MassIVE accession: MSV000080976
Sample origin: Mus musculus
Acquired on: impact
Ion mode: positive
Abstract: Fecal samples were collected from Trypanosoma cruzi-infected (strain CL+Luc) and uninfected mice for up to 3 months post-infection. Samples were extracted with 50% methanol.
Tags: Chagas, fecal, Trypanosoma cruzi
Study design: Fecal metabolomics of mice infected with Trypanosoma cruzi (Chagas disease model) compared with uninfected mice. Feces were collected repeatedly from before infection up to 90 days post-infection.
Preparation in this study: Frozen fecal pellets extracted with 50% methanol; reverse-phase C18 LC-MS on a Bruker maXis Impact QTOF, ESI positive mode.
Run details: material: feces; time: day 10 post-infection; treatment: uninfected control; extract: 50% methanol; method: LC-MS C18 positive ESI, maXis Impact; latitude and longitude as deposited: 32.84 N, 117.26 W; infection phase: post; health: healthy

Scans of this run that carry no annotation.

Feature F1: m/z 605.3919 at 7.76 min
strong (>30%): 605.391
weak (<5%): 87.050 103.045 117.096 131.076 157.129 165.096 175.138 233.182 313.200 317.161 375.201 389.256 433.241 491.278 549.330 569.380 569.883 576.381 576.888 577.387 603.373

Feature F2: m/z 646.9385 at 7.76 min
strong (>30%): 103.044 117.096 131.075 175.139 233.179 347.168 463.256 471.390 620.416 620.917 637.379 643.435 643.929
medium (5-30%): 157.109 157.127 313.202 331.216 371.242 405.210 447.295 521.305 579.332

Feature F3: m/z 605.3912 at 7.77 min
strong (>30%): 605.391
weak (<5%): 87.050 103.045 117.096 131.075 157.108 165.096 175.137 233.180 313.198 317.158 375.198 433.243 447.293 491.284 549.326 569.384 569.878 576.392 576.889 577.386 603.410

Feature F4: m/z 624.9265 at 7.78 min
strong (>30%): 117.097 175.137 419.226 598.403 622.028
medium (5-30%): 99.087 103.046 115.082 157.108 205.112 233.177 255.162 361.189 389.257 477.271 535.310 591.393 593.350 598.901 621.418 621.919 623.030

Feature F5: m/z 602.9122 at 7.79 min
strong (>30%): 117.097 175.137 375.202 389.257 433.241 491.280 549.325 576.387 576.891
medium (5-30%): 99.086 103.044 137.110 157.130 165.096 233.181 313.202 317.161 434.245 550.325 569.386 599.400 601.362

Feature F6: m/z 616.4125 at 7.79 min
strong (>30%): 103.045 117.096 361.183 419.227 477.267 535.304 593.352 612.877 613.378 613.448 613.876 614.378
medium (5-30%): 99.086 131.076 133.090 157.127 175.136 205.112 233.177 313.198 420.237 614.444

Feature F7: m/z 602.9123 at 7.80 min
strong (>30%): 103.044 117.096 175.139 233.178 375.201 389.255 433.239 491.287 549.321 576.388 576.890 599.403
medium (5-30%): 131.076 157.107 157.127 161.086 313.202 317.162 569.377 569.878 577.385 601.358

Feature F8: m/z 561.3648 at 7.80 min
strong (>30%): 525.354 561.364
medium (5-30%): 131.076 525.857 526.359
weak (<5%): 81.037 87.052 103.079 117.097 175.141 230.122 327.185 429.284 447.296 461.272 501.300 519.316 526.868 558.022 558.358 558.696 559.366

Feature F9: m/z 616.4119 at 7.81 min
strong (>30%): 117.096 477.271 535.319 613.378 613.875
medium (5-30%): 87.049 99.087 131.076 133.091 175.138 177.115 343.174 361.188 419.229 536.323 576.875 593.356 594.342 612.873 613.448 614.386 614.452

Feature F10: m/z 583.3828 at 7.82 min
strong (>30%): 583.377
weak (<5%): 87.052 99.085 117.096 131.078 157.108 175.138 233.144 233.179 331.181 331.215 371.249 389.220 447.258 528.016 545.362 547.367 547.872 548.368 554.374 554.877 555.382

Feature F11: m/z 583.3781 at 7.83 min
strong (>30%): 583.378
weak (<5%): 81.037 117.059 117.096 131.075 157.108 175.137 233.179 313.167 331.177 389.219 389.256 429.281 447.259 505.303 528.012 547.380 547.872 554.371 554.879 555.378 563.348

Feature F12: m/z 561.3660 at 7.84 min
strong (>30%): 525.354 561.365
medium (5-30%): 131.076 525.857 526.359 558.027 558.361 558.694
weak (<5%): 99.085 117.097 135.118 145.107 175.136 389.233 447.295 487.338 505.337 519.311 526.856 559.022 559.288 559.384

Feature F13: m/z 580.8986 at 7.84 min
strong (>30%): 117.059 117.096 389.216 447.259 547.370 554.374 554.876
medium (5-30%): 131.075 157.125 175.138 233.181 313.201 331.175 331.209 505.311 547.859 555.378 563.337 563.376 577.891 578.375 579.356

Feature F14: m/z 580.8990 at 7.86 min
strong (>30%): 117.061 117.097 389.217 447.257 505.297 554.377 554.874 563.337
medium (5-30%): 87.051 175.138 233.180 313.200 331.175 371.242 545.373 547.363 547.869 555.375 577.392 577.891 578.360 579.338

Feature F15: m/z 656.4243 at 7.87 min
strong (>30%): 656.424
medium (5-30%): 131.076 620.412 620.913
weak (<5%): 87.052 103.080 115.082 117.096 173.127 175.136 189.119 197.119 233.179 327.180 345.185 621.429 652.897 653.402

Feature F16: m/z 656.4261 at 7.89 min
strong (>30%): 656.425
medium (5-30%): 131.075 620.407 620.910
weak (<5%): 59.058 103.078 115.081 117.094 132.079 133.091 157.108 175.138 189.115 277.221 291.223 477.268 596.067 621.416 627.417 627.925 653.508 654.422

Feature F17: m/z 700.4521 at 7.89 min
strong (>30%): 700.451
weak (<5%): 87.049 99.084 103.046 117.097 131.075 157.128 175.138 233.179 306.284 313.200 371.253 389.249 391.197 447.289 507.274 623.359 664.435 664.936 672.464 681.409 682.408

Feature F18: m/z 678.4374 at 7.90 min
strong (>30%): 678.438
medium (5-30%): 117.098
weak (<5%): 87.050 103.045 103.079 108.089 115.082 131.076 175.138 186.129 233.181 313.200 389.250 429.280 463.258 642.426 642.931 643.438 649.441 649.939 675.416 676.410

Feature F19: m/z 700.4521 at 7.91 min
strong (>30%): 700.450
medium (5-30%): 117.096
weak (<5%): 87.050 103.045 131.074 133.091 175.138 233.175 255.160 313.198 331.212 333.156 389.250 391.196 429.282 449.232 507.279 565.324 623.364 664.944 671.442 681.403

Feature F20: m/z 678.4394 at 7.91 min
strong (>30%): 678.438
weak (<5%): 81.038 99.087 103.046 117.096 131.074 157.123 175.138 233.180 313.203 331.212 347.177 389.257 405.210 521.295 579.336 637.377 642.426 642.930 649.438 649.932 676.418

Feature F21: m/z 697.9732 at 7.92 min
strong (>30%): 103.045 117.097 157.109 175.138 694.462 694.961
medium (5-30%): 99.085 115.082 131.078 186.130 215.153 233.177 313.201 331.215 333.157 391.196 449.236 507.282 623.362 671.448 671.951 681.403

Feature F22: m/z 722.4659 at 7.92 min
strong (>30%): 722.464
medium (5-30%): 117.096
weak (<5%): 81.037 99.086 103.043 115.078 131.075 157.107 157.128 175.138 186.130 233.179 377.184 435.220 447.290 493.265 505.332 609.348 667.387 693.461 693.973 719.503

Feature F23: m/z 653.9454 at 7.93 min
strong (>30%): 117.096 131.077 175.138 233.178 313.204 593.359 620.418 620.918 651.411
medium (5-30%): 99.087 103.043 157.128 186.128 291.221 331.207 361.191 389.256 477.271 621.420 627.423 627.909 650.434

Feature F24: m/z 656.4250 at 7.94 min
strong (>30%): 656.425
weak (<5%): 87.051 99.086 103.043 115.080 117.096 131.076 157.109 175.138 233.179 313.201 361.189 389.254 419.228 447.293 477.268 535.311 593.352 620.417 620.921 627.423 651.393

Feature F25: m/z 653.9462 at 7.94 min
strong (>30%): 103.045 117.097 131.075 157.127 175.137 186.128 205.111 233.177 313.202 361.186 419.227 477.266 535.312 593.357 620.418 627.419 627.923 651.399
medium (5-30%): 99.086 389.254 620.917 650.424

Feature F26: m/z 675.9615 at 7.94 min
strong (>30%): 103.045 117.096 175.138 233.180 579.334 672.444
medium (5-30%): 87.048 99.087 115.081 133.090 157.109 157.129 347.170 389.254 405.212 447.295 463.256 521.302 637.383 649.434 649.937 672.955

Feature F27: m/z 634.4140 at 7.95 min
strong (>30%): 634.411
medium (5-30%): 117.096
weak (<5%): 87.049 99.086 103.044 131.075 157.128 175.139 186.132 233.178 313.204 375.201 433.241 549.328 598.396 598.900 599.397 605.413 605.914 607.367 631.452 632.453

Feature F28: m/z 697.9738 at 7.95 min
strong (>30%): 117.096 175.137 694.463 694.966
medium (5-30%): 87.050 99.087 103.044 115.082 131.076 157.126 186.128 233.184 367.194 389.247 391.191 449.247 565.318 623.366 671.451 681.405 693.965 695.469

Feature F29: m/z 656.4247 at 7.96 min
strong (>30%): 656.424
weak (<5%): 87.050 103.044 117.097 131.076 157.108 157.127 175.138 233.181 303.146 313.201 331.213 361.185 389.255 419.227 447.293 477.265 535.309 593.351 627.422 627.925 651.397

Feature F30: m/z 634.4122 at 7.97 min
strong (>30%): 634.412
weak (<5%): 103.046 117.096 157.127 175.137 233.178 255.162 313.205 317.159 331.215 375.203 389.250 433.246 447.301 491.285 549.329 598.403 598.910 605.409 605.911 607.369 631.451
